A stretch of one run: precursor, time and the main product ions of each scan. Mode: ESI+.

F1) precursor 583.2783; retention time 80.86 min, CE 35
       m/z       RA %
=====================
  569.3074         14
  568.3467         96
  566.3233         21
  565.4320        100
  564.6054         15
  556.4457          4
  555.3217         17
  551.4055          4
  548.1047         14
  546.8756          9
  539.3466          6
  537.2715          9
  523.6401         10
  520.5468          4
  510.2835         24
  509.4638          4
  498.1970          3
  497.4764         18
  489.3479          6
  470.4379         13
  463.4268          4
  459.5489          4
  451.5213          5
  444.1348          4
  415.2798         10
  403.3080         17
  402.3870         51
  361.4203          4
  343.1731         57
  328.1568          5
  298.2335         46
  297.2283         23
  286.2670         36
  283.3209          5
  264.7334          4
  227.0325          8

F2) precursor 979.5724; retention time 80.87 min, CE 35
       m/z       RA %
=====================
  964.2552         24
  935.9918          5
  924.9539         21
  923.5354         18
  920.2692         14
  918.5145        100
  902.8817         38
  857.4773          8
  856.2346         25
  849.2542         11
  838.3369         10
  807.9039         35
  598.6789         14
  502.2227         51
  478.4142         22
  461.4189         17
  417.3953          8

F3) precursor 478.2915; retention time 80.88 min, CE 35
       m/z       RA %
=====================
  461.2728        100
  460.5341         21
  338.3365         48
  337.3618         11

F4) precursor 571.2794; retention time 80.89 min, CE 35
       m/z       RA %
=====================
  554.2365         18
  553.5129          4
  539.1102          3
  536.5087          7
  535.6965          3
  534.1840          3
  514.6157          8
  486.2562         18
  484.5527          4
  477.0331          8
  473.6542          9
  459.3256          7
  441.4097          3
  434.9366          5
  431.3191          4
  425.0659          8
  408.9176          4
  388.2586          4
  373.1612          3
  365.9482          4
  320.2794          4
  313.1922          4
  287.1831         61
  286.2835        100
  202.2026          4

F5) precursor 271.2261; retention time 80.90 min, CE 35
       m/z       RA %
=====================
  253.1174        100
  243.2238         17
  235.1265         23
  222.2724          4
  215.1502          6
  200.9945          6
  198.9799          3
  197.1505          4
  172.9074          4
  165.0368          3
  160.8765          4
  157.0053          6
  152.9099          4
  146.9293          3
  140.8378          3
  128.8830          4
   97.0318          4

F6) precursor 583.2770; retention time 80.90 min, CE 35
       m/z       RA %
=====================
  573.6395          5
  569.5796         22
  568.3617         51
  567.7374         15
  566.5033         18
  565.3392        100
  555.2382         22
  546.9333          6
  538.2568          7
  536.4265          7
  530.3908          5
  525.5072          5
  524.2669          7
  509.0793         14
  497.1298         10
  470.3715          5
  466.3865          8
  445.4791          5
  433.2469          5
  430.4210          4
  415.1691          8
  414.2736          5
  404.2817          5
  403.3740         17
  402.3552         51
  388.2793          4
  372.2562          4
  343.3248         39
  299.2550          8
  298.3139         78
  286.2961         43
  283.3472          6
  280.2784          5
  263.1493         10
  239.2988          5
  227.0979         10

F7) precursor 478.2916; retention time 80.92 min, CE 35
       m/z       RA %
=====================
  461.2701        100
  460.4403         42
  338.3359         48
  337.3274         20

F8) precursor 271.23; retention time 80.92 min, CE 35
       m/z       RA %
=====================
  262.7136          5
  252.9825        100
  235.2038         42
  229.1216          7
  215.0518         11
  211.2496          3
  201.0075          5
  197.0953          9
  189.0906          4
  164.9657          6
  151.1162          6
  137.0647          5
  125.0246          4
  120.9928          6
   97.0772          8

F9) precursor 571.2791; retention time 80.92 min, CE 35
       m/z       RA %
=====================
  554.4445         33
  541.7135         17
  540.8133         11
  536.2582         18
  534.4308          4
  525.5170          5
  524.8585          4
  497.2365         10
  496.4951          6
  487.3472         17
  486.2531         14
  466.0037         14
  459.3333         10
  457.2790          4
  448.3251          3
  446.9540         10
  442.4086         15
  441.1564          4
  425.6818         25
  424.1366          6
  422.4013          3
  421.2110          4
  393.3653          3
  392.2936          4
  385.3257          3
  372.0438          4
  352.3857          3
  325.0839          6
  303.2292          4
  287.1942         62
  286.1864        100
  255.1748          3
  202.0329          4
  183.9395          5

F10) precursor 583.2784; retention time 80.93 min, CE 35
       m/z       RA %
=====================
  569.4351         17
  568.4288         68
  567.6882         21
  566.4348         36
  565.3592         95
  555.2662          7
  548.3939         14
  546.4899          7
  539.3647          7
  538.1310          6
  524.3369          4
  523.5115          8
  522.2733          7
  510.5198          6
  509.7162          6
  498.3167          9
  497.4189         16
  470.3412          5
  469.1326          6
  465.9329          5
  423.6702          4
  404.6804          5
  402.4301         28
  388.0049          6
  343.1534         41
  337.6732          5
  324.1918          5
  304.2544          5
  299.3433          5
  298.2583        100
  296.9516         27
  286.2725         68
  280.1978          6
  269.2531          7
  256.1410          5
  226.9587         10

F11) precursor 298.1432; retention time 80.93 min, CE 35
       m/z       RA %
=====================
  228.0517         10
  227.0274        100
  201.1446          8

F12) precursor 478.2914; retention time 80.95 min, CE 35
       m/z       RA %
=====================
  461.2688         79
  460.2535        100
  418.2799          3
  417.1977          8
  338.4210         38
  337.3094         55

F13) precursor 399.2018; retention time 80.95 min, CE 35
       m/z       RA %
=====================
  381.3013          7
  349.3138          3
  309.2161          5
  286.2636        100

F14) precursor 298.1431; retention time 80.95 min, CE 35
       m/z       RA %
=====================
  229.0087          4
  228.0728          8
  227.0095        100
  201.1305         10

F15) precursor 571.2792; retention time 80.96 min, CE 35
       m/z       RA %
=====================
  555.3553          4
  554.3755         37
  553.5328         24
  548.8428          8
  536.8729          4
  526.2917          7
  523.5546          5
  510.9585         11
  503.5062          4
  502.5479         12
  501.5070          3
  494.2162          6
  490.2774          5
  488.0446          8
  486.3004         39
  485.2127         10
  484.4307          3
  473.7766          8
  471.7659          3
  451.5084          6
  443.3384          4
  442.0525         15
  425.4326         13
  401.0060         12
  352.3860          8
  340.7202          4
  327.8106          5
  307.9606          3
  297.1954          6
  287.2980         82
  286.2673        100
  202.2253          8
  201.0948          8
  171.2209          5

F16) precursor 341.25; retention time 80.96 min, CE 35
       m/z       RA %
=====================
  323.2963        100
  313.3889          3
  247.2153          4

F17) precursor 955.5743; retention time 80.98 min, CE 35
       m/z       RA %
=====================
  937.3555          4
  478.3239        100
  460.2910          9
  337.2732         11

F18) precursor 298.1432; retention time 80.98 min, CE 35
       m/z       RA %
=====================
  228.0873         12
  227.0298        100
  201.0343          9

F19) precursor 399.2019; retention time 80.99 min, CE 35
       m/z       RA %
=====================
  396.2540          6
  389.7691          5
  384.4591          9
  382.3124          9
  381.4525         90
  356.9879         17
  353.0987          4
  339.2903          6
  327.1756          9
  325.3444         11
  323.2855          4
  311.3133         12
  301.2506          5
  298.0935          7
  297.2133          5
  286.2540        100
  270.8621          4
  268.0550          5
  246.2316          7
  227.0008          5
  210.8097          5
  209.9715          4
  198.0177          8
  183.1486          9

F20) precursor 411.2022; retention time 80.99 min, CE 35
       m/z       RA %
=====================
  298.1404        100

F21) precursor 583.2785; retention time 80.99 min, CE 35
       m/z       RA %
=====================
  570.2841          6
  569.3758         25
  568.3005         72
  567.4726         18
  566.3722         64
  565.3828        100
  556.4481          7
  555.3439          8
  549.3081          6
  548.6089          5
  547.3342          6
  539.3026          8
  538.1522          4
  524.4689         13
  523.6200          8
  522.1861          8
  521.2737          8
  495.3608          4
  489.5113          4
  471.3497          9
  425.4241          6
  416.4867          8
  404.4734          6
  403.2788         14
  402.2775         52
  371.1323          6
  354.9006          6
  344.1382          8
  343.1155         20
  299.1713         15
  298.1298         32
  297.2252         32
  287.0169         11
  286.2645         19
  283.1769          4
  251.8966          5

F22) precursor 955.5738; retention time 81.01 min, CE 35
       m/z       RA %
=====================
  909.7150          4
  478.1854        100
  460.2179         17
  337.3656          7

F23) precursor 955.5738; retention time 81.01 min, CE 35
       m/z       RA %
=====================
  938.2561          5
  924.4086          4
  923.2130         13
  920.3994          3
  916.3746         12
  899.0298          5
  784.3087          8
  732.2768          7
  701.1256          3
  693.3342          3
  640.6928          3
  593.4146          4
  479.3329         46
  478.2517        100
  461.4959         11
  460.3074         15
  419.2157          5
  352.3419          3
  337.2350          8

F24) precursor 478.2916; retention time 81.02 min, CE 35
       m/z       RA %
=====================
  462.2945        100
  461.5479         20
  460.2203          6
  448.3405          3
  419.0954          5
  339.4004         37
  337.2721          9

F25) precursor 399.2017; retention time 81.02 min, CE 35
       m/z       RA %
=====================
  389.7619          6
  385.3319          3
  381.3387         32
  371.3336         13
  367.0978          8
  339.1613         14
  338.3124          4
  335.2966          5
  324.3542         19
  309.3408          5
  286.1521        100
  268.8348          8
  255.2572          6
  244.9343          4
  239.1763          3
  207.1468          4

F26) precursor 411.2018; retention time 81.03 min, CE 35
       m/z       RA %
=====================
  393.3808          4
  298.1498        100

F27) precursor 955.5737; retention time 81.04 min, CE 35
       m/z       RA %
=====================
  925.8580          4
  919.2422          4
  909.7875          6
  825.5865          4
  775.5504          3
  761.5153          3
  478.3228        100
  460.2087         11
  337.3157         20

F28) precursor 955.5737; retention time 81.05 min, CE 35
       m/z       RA %
=====================
  938.3414         10
  900.5331         27
  899.5724         11
  896.4755         12
  878.1198         17
  774.3782          5
  744.0718         36
  623.1270         27
  602.0899         30
  585.2464         42
  479.1488         71
  478.0693        100
  461.2906         27
  338.1491         22
  337.2006          6

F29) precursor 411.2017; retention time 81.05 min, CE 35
       m/z       RA %
=====================
  393.3399          7
  298.1516        100

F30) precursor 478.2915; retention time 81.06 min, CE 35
       m/z       RA %
=====================
  462.2717        100
  461.3808         17
  460.4585          5
  419.1707          4
  339.3934         39
  338.2928         15
  337.3538         10

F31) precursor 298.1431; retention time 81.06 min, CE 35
       m/z       RA %
=====================
  228.0627         59
  227.0526        100
  150.0344          5
   97.9111          6

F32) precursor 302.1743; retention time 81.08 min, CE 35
       m/z       RA %
=====================
  285.2493          4
  273.2272         10
  232.1670        100
  231.0896         55
  230.0447          5
  214.0548         34
  213.1126         22
  204.0848         11
  203.1562          5
  202.0734         11
  201.0420          6
  190.1884          3
  189.1598          4
  188.1935          5
  187.0237          4
  182.9712          4
  181.0522         22
  180.2025         13
  136.0240         15
  135.0007         22
  110.0608          4

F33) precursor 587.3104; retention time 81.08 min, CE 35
       m/z       RA %
=====================
  569.3604         32
  568.6198         10
  555.4328          4
  551.5598          5
  526.4271          3
  503.4439          5
  502.2337         38
  501.2569          6
  486.3002          5
  473.2145          3
  457.6690          4
  440.3862         10
  439.3669         46
  419.8952          4
  396.4332          4
  383.3590          4
  371.1754          4
  344.2922          3
  323.1785          6
  300.2913          3
  299.1903          4
  287.2335          5
  286.2184        100
  284.2617          9
  201.0336         12

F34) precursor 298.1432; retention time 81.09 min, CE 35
       m/z       RA %
=====================
  281.2701          5
  228.0591         94
  227.0576        100
  151.0928          3
  149.9432          6
   97.9595          7

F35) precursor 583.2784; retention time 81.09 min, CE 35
       m/z       RA %
=====================
  569.5390         18
  568.4357         88
  567.5301         35
  566.4031         98
  565.3226        100
  555.5806         17
  550.6926         10
  549.3098          4
  548.4412         12
  547.6345          7
  539.3886          5
  525.4456          5
  523.2305          6
  521.4228          6
  511.3251          4
  499.4203          9
  495.2183          9
  453.3324          4
  430.4432         11
  415.9135          4
  403.2288         14
  402.1525         49
  396.3403          8
  371.8293          5
  345.3187          6
  344.2731          5
  343.2551         25
  342.0506          5
  308.2325          4
  299.1943         30
  298.2548         29
  287.2438          9
  286.1823         18
  251.2162          5
  227.1713          5
  182.0670          4

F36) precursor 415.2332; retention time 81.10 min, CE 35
       m/z       RA %
=====================
  397.1051          6
  355.3733         15
  330.1974          4
  302.3129        100

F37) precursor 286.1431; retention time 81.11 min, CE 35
       m/z       RA %
=====================
  201.0158        100

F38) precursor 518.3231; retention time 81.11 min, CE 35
       m/z       RA %
=====================
  500.3727        100
  184.0430         16

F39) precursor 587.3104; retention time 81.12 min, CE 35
       m/z       RA %
=====================
  572.3851          3
  569.3324         14
  568.6825         12
  548.5078          6
  541.2141          6
  502.3282         31
  501.4583         12
  440.3113         10
  439.3803         15
  286.1991        100
  200.9502          7

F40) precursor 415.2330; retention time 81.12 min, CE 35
       m/z       RA %
=====================
  397.4017          4
  356.3767          4
  355.2947         15
  302.1982        100

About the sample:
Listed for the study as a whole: food metagenome, blank sample
Instrument: LTQ-FT (Thermo Fisher Scientific)
This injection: organism: food metagenome; food: Pork sausage Vienna
Data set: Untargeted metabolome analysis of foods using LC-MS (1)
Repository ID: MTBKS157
